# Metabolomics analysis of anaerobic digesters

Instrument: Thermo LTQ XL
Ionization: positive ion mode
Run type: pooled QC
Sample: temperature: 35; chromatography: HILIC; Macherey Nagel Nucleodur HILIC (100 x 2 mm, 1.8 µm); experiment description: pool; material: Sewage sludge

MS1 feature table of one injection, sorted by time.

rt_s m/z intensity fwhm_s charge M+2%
848 256.939 1.2e4 16 - -
848 391.284 1.1e4 37 - -
848 243.287 1.1e4 20 - -
848 146.980 8.8e3 7 - -
849 81.520 1.8e4 19 - -
849 158.987 1.8e4 5 - -
849 326.065 1.2e4 9 - -
849 192.052 1.1e4 6 - -
851 151.096 1.8e4 12 - -
851 200.042 1.4e4 16 - -
851 165.116 1.4e4 25 - -
851 306.263 9.6e3 22 - -
851 307.488 9.1e3 10 - -
851 139.988 8.0e3 9 - -
852 198.950 2.3e4 9 - -
852 64.017 1.1e4 8 - -
853 98.975 3.5e4 13 - -
853 112.896 9.6e3 4 - -
853 411.322 7.7e3 8 - -
854 200.019 3.2e4 10 - -
854 104.107 1.6e4 6 - -
854 222.026 1.4e4 12 - -
855 183.061 1.8e5 4 1 15
855 146.094 3.0e4 5 - -
855 200.031 1.8e4 8 - -
855 502.372 1.5e4 20 - -
855 256.949 1.4e4 21 - -
855 206.027 1.3e4 18 - -
855 303.005 1.1e4 6 - -
855 143.018 9.4e3 4 - -
855 203.039 1.7e4 19 - -
855 202.969 8.6e3 4 - -
856 202.056 7.8e4 16 1 -
856 185.046 4.3e4 17 - -
856 300.024 2.5e4 12 - -
856 164.103 2.4e4 11 - -
856 185.048 1.9e4 15 - -
856 166.051 1.7e4 16 - -
856 162.989 8.8e3 18 - -
856 200.997 8.8e3 6 - -
857 301.008 6.2e4 20 - -
857 142.034 4.0e4 17 - -
857 322.990 3.4e4 19 - -
857 338.962 1.8e4 13 - -
857 284.010 1.6e4 8 - -
857 146.099 1.2e4 36 - -
857 139.990 1.1e4 17 - -
858 183.061 2.3e5 9 1 12
858 165.050 2.0e5 17 1 10
858 98.975 4.3e4 6 - -
858 175.118 3.2e4 20 - -
858 225.071 2.4e4 10 - -
858 325.072 2.1e4 6 - -
858 240.986 1.6e4 27 - -
858 266.036 1.6e4 10 - -
858 203.069 7.8e3 6 - -
858 194.512 7.8e3 29 - -
859 282.013 8.2e4 20 - -
859 287.116 8.1e4 42 - -
859 186.042 5.1e4 12 - -
859 124.024 3.0e4 12 - -
859 131.162 1.1e4 16 - -
859 177.006 8.5e3 5 - -
860 201.072 4.6e4 17 - -
860 65.019 2.5e4 6 - -
860 166.112 1.3e4 20 - -
861 168.122 9.8e3 9 - -
862 123.091 3.6e5 16 - -
862 325.072 1.3e4 8 - -
862 159.999 1.2e4 31 - -
862 225.022 1.1e4 15 - -
863 200.018 4.4e4 4 - -
863 102.033 1.7e4 6 - -
863 320.978 8.9e3 7 - -
863 114.091 1.9e4 42 - -
863 398.976 1.5e4 20 - -
864 455.347 1.2e4 56 - -
864 261.130 8.2e3 10 - -
865 246.181 1.1e4 19 - -
865 204.053 1.0e4 20 - -
865 567.328 1.0e4 13 - -
865 122.964 9.9e3 15 - -
866 96.921 1.2e4 19 - -
867 309.099 1.5e4 6 - -
867 193.143 1.1e4 9 - -
867 306.264 1.0e4 5 - -
867 360.958 1.0e4 13 - -
867 243.287 8.8e3 11 - -
867 202.969 7.5e3 7 - -
868 158.012 2.3e5 9 - -
868 105.042 3.0e4 28 - -
868 256.946 1.3e4 9 - -
868 378.321 9.2e3 7 - -
868 199.180 8.5e3 18 - -
869 326.068 1.3e4 14 - -
869 81.520 1.0e4 12 - -
869 59.047 1.0e4 113 - -
869 212.087 9.7e3 16 - -
869 242.003 7.9e3 21 - -
870 200.018 5.0e4 10 - -
